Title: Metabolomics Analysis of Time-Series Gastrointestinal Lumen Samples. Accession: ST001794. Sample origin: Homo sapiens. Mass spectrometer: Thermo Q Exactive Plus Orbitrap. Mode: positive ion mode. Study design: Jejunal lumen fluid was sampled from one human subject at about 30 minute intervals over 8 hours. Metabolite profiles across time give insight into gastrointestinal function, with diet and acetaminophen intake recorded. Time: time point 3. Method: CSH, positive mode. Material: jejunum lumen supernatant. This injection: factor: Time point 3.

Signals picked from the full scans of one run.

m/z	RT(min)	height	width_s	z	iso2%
868.8308	11.13	4.6e5	4	-	-
896.8505	11.13	4.1e5	4	-	-
872.8463	11.13	3.8e5	4	-	-
899.8746	11.13	3.7e5	4	1	-
955.9379	11.13	3.6e5	4	-	-
180.1026	11.13	1.5e5	3	-	-
911.8774	11.13	1.2e5	3	-	-
1267.0747	11.13	1.1e5	4	-	-
942.7792	11.14	9.9e4	4	1	-
170.1180	11.15	1.1e5	5	-	-
458.4221	11.15	1.0e5	9	-	-
925.8993	11.15	3.5e5	4	1	-
1265.0686	11.15	3.4e5	6	1	-
873.7855	11.15	3.0e5	5	-	-
910.8637	11.15	1.3e5	4	-	-
220.0518	11.16	1.5e5	14	-	-
180.1602	11.16	1.3e5	6	-	-
252.2330	11.16	1.1e5	4	-	-
341.3177	11.18	1.3e5	5	-	-
214.9532	11.18	1.3e5	4	-	-
213.2332	11.18	1.2e5	7	-	-
152.1440	11.18	1.1e5	4	-	-
214.0299	11.21	5.2e5	4	-	-
342.8701	11.21	1.1e5	3	-	-
196.2204	11.22	1.0e5	10	-	-
412.8545	11.23	1.1e5	6	-	-
217.1055	11.24	2.4e5	20	-	-
214.0644	11.24	1.3e5	7	-	-
294.9400	11.24	4.2e5	281	-	-
424.8984	11.24	1.4e5	7	-	-
196.1804	11.26	1.5e5	3	-	-
588.8209	11.26	1.3e5	3	-	-
718.8543	11.27	1.1e5	9	-	-
141.1392	11.27	1.1e5	3	-	-
139.1235	11.28	7.3e5	8	-	-
436.3278	11.28	2.6e5	75	-	-
352.2473	11.28	1.5e5	7	-	-
302.1417	11.29	1.5e5	6	-	-
214.0332	11.30	7.7e5	13	-	-
214.1129	11.30	2.4e5	29	-	-
198.1774	11.30	1.9e5	3	-	-
378.2993	11.30	1.2e5	4	-	-
318.2416	11.31	4.6e5	36	-	-
803.5466	11.31	4.5e5	15	1	-
336.2520	11.31	3.5e5	19	-	-
258.1507	11.31	2.0e5	13	-	-
214.0660	11.31	1.9e5	16	-	-
534.8743	11.31	1.4e5	4	-	-
447.9056	11.31	1.1e5	11	-	-
676.8666	11.32	2.6e5	76	-	-
530.8625	11.32	2.5e5	39	-	-
431.9186	11.32	1.2e5	7	-	-
304.2622	11.32	2.0e5	15	-	-
449.1555	11.32	1.1e5	5	-	-
177.0221	11.32	1.0e5	6	-	-
360.3251	11.32	1.0e5	3	-	-
238.0686	11.32	1.0e5	4	-	-
173.0792	11.33	2.2e5	16	-	-
363.9310	11.33	1.1e5	7	-	-
548.8300	11.33	1.1e5	5	-	-
257.1692	11.33	1.1e5	4	-	-
220.9352	11.34	1.7e5	7	-	-
312.2546	11.34	1.0e5	5	-	-
359.3283	11.34	9.9e4	21	-	-
590.8182	11.35	1.0e5	3	-	-
214.1212	11.35	1.4e5	7	-	-
252.0467	11.37	2.1e5	15	-	-
291.2442	11.37	1.4e5	8	-	-
319.2451	11.37	9.9e4	7	-	-
196.1810	11.38	1.6e5	8	-	-
196.1596	11.38	1.5e5	7	-	-
626.3508	11.38	1.1e5	11	-	-
478.8452	11.39	1.7e5	13	-	-
214.1164	11.39	1.4e5	6	-	-
158.0199	11.39	1.3e5	8	-	-
140.9977	11.39	1.3e5	12	-	-
214.1487	11.40	7.7e5	4	1	-
196.2208	11.40	1.0e5	13	-	-
158.0637	11.41	1.1e5	3	-	-
198.1775	11.41	3.2e5	11	-	-
140.9979	11.41	1.0e5	4	-	-
214.1061	11.42	5.3e5	151	-	-
214.0305	11.44	6.7e5	9	-	-
214.1095	11.44	3.7e5	18	-	-
450.3593	11.44	2.7e5	74	1	-
214.0679	11.44	2.5e5	6	-	-
215.1058	11.44	1.3e5	5	-	-
214.9573	11.45	2.1e5	4	-	-
462.8749	11.45	1.4e5	3	-	-
161.0267	11.45	1.0e5	3	-	-
1117.9167	11.46	1.7e5	5	-	-
196.1809	11.46	1.6e5	10	-	-
268.2280	11.47	1.1e5	6	-	-
682.8078	11.47	1.0e5	3	-	-
1432.2889	11.47	5.5e5	5	1	68
228.2336	11.47	1.3e5	5	-	-
419.3171	11.47	1.2e5	2	-	-
312.2546	11.47	1.1e5	13	-	-
227.9561	11.47	1.1e5	3	-	-
743.6133	11.48	3.6e5	7	1	-
